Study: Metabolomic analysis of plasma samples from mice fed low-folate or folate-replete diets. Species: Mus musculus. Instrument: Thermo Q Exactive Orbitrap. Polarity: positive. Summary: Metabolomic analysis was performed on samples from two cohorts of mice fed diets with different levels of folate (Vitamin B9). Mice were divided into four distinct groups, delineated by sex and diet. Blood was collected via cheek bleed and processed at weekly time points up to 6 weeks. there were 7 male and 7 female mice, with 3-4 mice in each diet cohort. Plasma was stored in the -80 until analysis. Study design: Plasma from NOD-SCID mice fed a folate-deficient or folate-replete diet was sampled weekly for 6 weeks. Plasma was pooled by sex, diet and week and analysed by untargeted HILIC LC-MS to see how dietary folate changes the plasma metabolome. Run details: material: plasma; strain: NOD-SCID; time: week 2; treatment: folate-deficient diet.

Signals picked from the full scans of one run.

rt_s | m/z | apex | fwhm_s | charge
681 | 120.066 | 1.9e5 | 15 | -
682 | 798.696 | 5.0e5 | 14 | -
683 | 164.930 | 2.1e5 | 56 | -
685 | 755.497 | 6.0e5 | 9 | -
685 | 291.118 | 5.0e5 | 11 | -
685 | 405.161 | 4.8e5 | 11 | -
687 | 798.727 | 4.4e5 | 13 | -
687 | 847.164 | 3.2e5 | 8 | -
688 | 798.240 | 2.9e5 | 9 | -
688 | 212.106 | 2.7e5 | 43 | -
688 | 735.569 | 2.5e5 | 6 | -
691 | 735.802 | 3.3e5 | 12 | -
691 | 168.069 | 1.5e5 | 9 | -
692 | 798.754 | 4.6e5 | 12 | -
693 | 430.098 | 7.4e5 | 11 | 1
693 | 298.052 | 2.5e5 | 10 | -
693 | 191.139 | 2.1e5 | 23 | -
693 | 434.105 | 1.9e5 | 6 | -
693 | 452.080 | 1.6e5 | 5 | -
694 | 716.881 | 5.1e5 | 11 | -
695 | 798.696 | 4.0e5 | 13 | -
697 | 822.187 | 4.6e5 | 17 | -
697 | 735.855 | 2.4e5 | 13 | -
697 | 220.925 | 2.1e5 | 45 | -
698 | 290.145 | 2.7e5 | 12 | -
698 | 164.128 | 2.4e5 | 17 | -
699 | 277.103 | 1.0e6 | 11 | -
699 | 797.106 | 1.9e5 | 11 | -
699 | 84.044 | 1.6e5 | 26 | -
700 | 392.055 | 3.5e5 | 10 | -
701 | 298.137 | 3.8e5 | 11 | -
701 | 735.666 | 1.7e5 | 7 | -
703 | 487.243 | 1.7e5 | 8 | -
704 | 290.087 | 2.0e5 | 70 | -
704 | 193.133 | 1.3e5 | 106 | -
705 | 138.055 | 3.0e5 | 85 | -
705 | 217.106 | 2.2e5 | 6 | -
706 | 433.204 | 2.0e5 | 8 | -
707 | 674.230 | 9.7e4 | 8 | -
708 | 262.139 | 7.4e5 | 21 | -
710 | 405.198 | 2.4e5 | 20 | -
710 | 194.988 | 1.1e5 | 5 | -
711 | 755.604 | 5.0e5 | 14 | -
712 | 203.007 | 1.3e5 | 21 | -
713 | 735.828 | 2.5e5 | 7 | -
713 | 744.728 | 2.1e5 | 10 | -
714 | 157.170 | 8.9e5 | 61 | -
714 | 735.745 | 3.0e5 | 7 | -
714 | 822.220 | 2.2e5 | 11 | -
714 | 716.985 | 1.5e5 | 12 | -
714 | 313.175 | 1.4e5 | 21 | -
714 | 118.079 | 9.5e4 | 8 | -
716 | 218.150 | 7.5e5 | 17 | -
718 | 201.984 | 4.3e5 | 13 | -
718 | 847.040 | 1.3e5 | 10 | -
718 | 130.159 | 1.1e5 | 24 | -
720 | 129.102 | 4.7e5 | 18 | -
720 | 128.953 | 2.6e5 | 37 | -
722 | 205.155 | 2.3e5 | 30 | -
723 | 307.083 | 5.3e5 | 12 | -
723 | 904.589 | 1.5e5 | 14 | -
723 | 84.081 | 1.2e5 | 14 | -
723 | 97.991 | 1.2e5 | 30 | -
724 | 310.087 | 6.3e5 | 12 | 2
724 | 641.148 | 3.3e5 | 12 | -
724 | 635.140 | 2.4e5 | 11 | -
724 | 845.223 | 2.1e5 | 7 | -
724 | 822.337 | 1.9e5 | 6 | -
724 | 755.743 | 1.9e5 | 10 | -
724 | 86.060 | 1.3e5 | 31 | -
724 | 186.124 | 1.2e5 | 14 | -
725 | 731.606 | 1.8e5 | 32 | -
725 | 776.682 | 1.4e5 | 6 | -
726 | 250.051 | 5.8e5 | 45 | -
726 | 832.581 | 1.8e5 | 16 | -
726 | 241.154 | 1.1e5 | 14 | -
726 | 763.594 | 9.1e4 | 10 | -
728 | 753.688 | 2.3e5 | 13 | -
729 | 776.509 | 1.8e5 | 6 | -
731 | 776.593 | 2.5e5 | 11 | -
731 | 109.101 | 1.3e5 | 32 | -
731 | 120.065 | 1.3e5 | 7 | -
732 | 175.144 | 8.7e5 | 8 | -
732 | 556.137 | 1.7e5 | 12 | -
734 | 704.576 | 2.9e5 | 38 | -
734 | 847.072 | 2.4e5 | 5 | -
734 | 617.179 | 1.5e5 | 11 | -
734 | 172.116 | 1.5e5 | 97 | -
735 | 164.920 | 3.0e5 | 16 | -
735 | 731.604 | 1.8e5 | 23 | -
735 | 354.026 | 1.2e5 | 5 | -
736 | 772.583 | 1.5e5 | 14 | -
737 | 142.939 | 6.2e5 | 15 | -
737 | 755.713 | 4.5e5 | 11 | -
737 | 262.888 | 3.8e5 | 14 | -
737 | 822.187 | 3.3e5 | 13 | -
737 | 755.608 | 2.4e5 | 11 | -
737 | 798.929 | 1.9e5 | 10 | -
737 | 365.206 | 1.7e5 | 376 | -
738 | 176.961 | 3.5e5 | 13 | -
738 | 145.985 | 1.5e5 | 84 | -
738 | 84.508 | 1.4e5 | 57 | -
740 | 864.574 | 2.3e5 | 15 | -
740 | 836.608 | 2.2e5 | 37 | -
740 | 212.176 | 1.6e5 | 55 | -
741 | 133.028 | 2.5e5 | 7 | -
741 | 202.180 | 1.8e5 | 100 | -
741 | 220.916 | 1.8e5 | 9 | -
741 | 252.977 | 1.5e5 | 6 | -
742 | 212.106 | 3.5e5 | 65 | -
742 | 137.983 | 3.1e5 | 11 | -
742 | 248.021 | 2.3e5 | 6 | -
742 | 103.955 | 1.8e5 | 104 | -
742 | 755.660 | 1.8e5 | 6 | -
742 | 627.533 | 1.1e5 | 7 | -
743 | 212.087 | 3.9e5 | 57 | -
743 | 248.170 | 3.2e5 | 98 | -
743 | 189.113 | 1.6e5 | 87 | -
743 | 212.081 | 1.6e5 | 45 | -
744 | 212.013 | 1.5e5 | 70 | -
745 | 798.724 | 2.1e5 | 20 | -
745 | 193.034 | 2.0e5 | 8 | -
745 | 215.094 | 2.0e5 | 75 | -
745 | 121.966 | 1.8e5 | 108 | -
745 | 790.621 | 1.7e5 | 38 | -
745 | 212.109 | 1.4e5 | 47 | -
745 | 130.159 | 9.9e4 | 8 | -
747 | 210.061 | 7.0e5 | 8 | -
747 | 212.084 | 4.5e5 | 68 | -
747 | 270.156 | 3.5e5 | 35 | -
747 | 811.664 | 2.1e5 | 25 | -
747 | 776.126 | 1.9e5 | 14 | -
747 | 312.970 | 1.6e5 | 7 | -
747 | 353.997 | 1.4e5 | 5 | -
747 | 241.154 | 1.2e5 | 55 | -
747 | 787.664 | 1.2e5 | 16 | -
748 | 813.682 | 5.6e5 | 29 | 1
748 | 87.399 | 2.2e5 | 134 | -
748 | 814.627 | 1.9e5 | 49 | -
748 | 84.284 | 1.6e5 | 57 | -
748 | 144.066 | 1.2e5 | 55 | -
748 | 87.511 | 1.0e5 | 16 | -
749 | 735.747 | 3.0e5 | 8 | -
749 | 230.990 | 2.1e5 | 7 | -
749 | 274.040 | 1.9e5 | 12 | -
749 | 313.175 | 1.4e5 | 87 | -
749 | 617.178 | 1.4e5 | 9 | -
749 | 257.149 | 1.3e5 | 33 | -
750 | 256.030 | 4.7e5 | 13 | -
750 | 177.102 | 4.6e5 | 32 | -
750 | 297.056 | 3.5e5 | 12 | -
750 | 901.592 | 1.9e5 | 8 | -
750 | 186.124 | 1.1e5 | 55 | -
751 | 236.998 | 5.9e5 | 14 | -
751 | 407.030 | 1.7e5 | 5 | -
751 | 278.012 | 1.4e5 | 5 | -
751 | 173.154 | 1.4e5 | 374 | -
751 | 128.107 | 1.4e5 | 19 | -
751 | 120.065 | 1.2e5 | 11 | -
752 | 213.121 | 1.8e5 | 15 | -
752 | 347.093 | 9.8e4 | 6 | -
754 | 111.055 | 1.1e5 | 54 | -
755 | 70.065 | 4.7e5 | 19 | -
755 | 402.226 | 4.5e5 | 13 | -
755 | 673.229 | 3.5e5 | 84 | -
755 | 221.149 | 1.9e5 | 11 | -
755 | 190.097 | 1.1e5 | 32 | -
755 | 84.081 | 9.9e4 | 8 | -
756 | 344.184 | 3.9e5 | 16 | -
756 | 822.101 | 2.2e5 | 12 | -
757 | 369.351 | 1.3e5 | 56 | -
758 | 155.079 | 3.5e5 | 18 | -
758 | 177.061 | 2.3e5 | 15 | -
758 | 674.231 | 1.2e5 | 32 | -
759 | 798.784 | 1.9e5 | 8 | -
759 | 158.154 | 1.7e5 | 107 | -
759 | 109.101 | 1.5e5 | 56 | -
759 | 125.090 | 1.2e5 | 58 | -
759 | 388.189 | 1.1e5 | 22 | -
759 | 134.094 | 1.0e5 | 11 | -
761 | 420.318 | 2.6e5 | 523 | -
761 | 776.652 | 2.3e5 | 12 | -
762 | 218.150 | 2.0e5 | 18 | -
762 | 139.050 | 9.5e4 | 37 | -
763 | 257.149 | 1.2e5 | 38 | -
764 | 165.088 | 3.9e5 | 42 | -
764 | 190.050 | 8.4e4 | 33 | -
765 | 168.069 | 2.9e5 | 38 | -
765 | 755.496 | 2.0e5 | 12 | -
765 | 120.065 | 8.2e4 | 29 | -
767 | 130.159 | 9.5e4 | 39 | -
768 | 150.027 | 1.5e5 | 110 | -
768 | 207.124 | 1.1e5 | 28 | -
768 | 105.954 | 1.1e5 | 23 | -
769 | 84.508 | 7.3e4 | 29 | -
770 | 188.139 | 3.4e5 | 14 | -
771 | 302.182 | 2.0e5 | 17 | -
771 | 164.930 | 1.4e5 | 39 | -
771 | 811.665 | 1.4e5 | 26 | -
771 | 391.960 | 9.8e4 | 41 | -
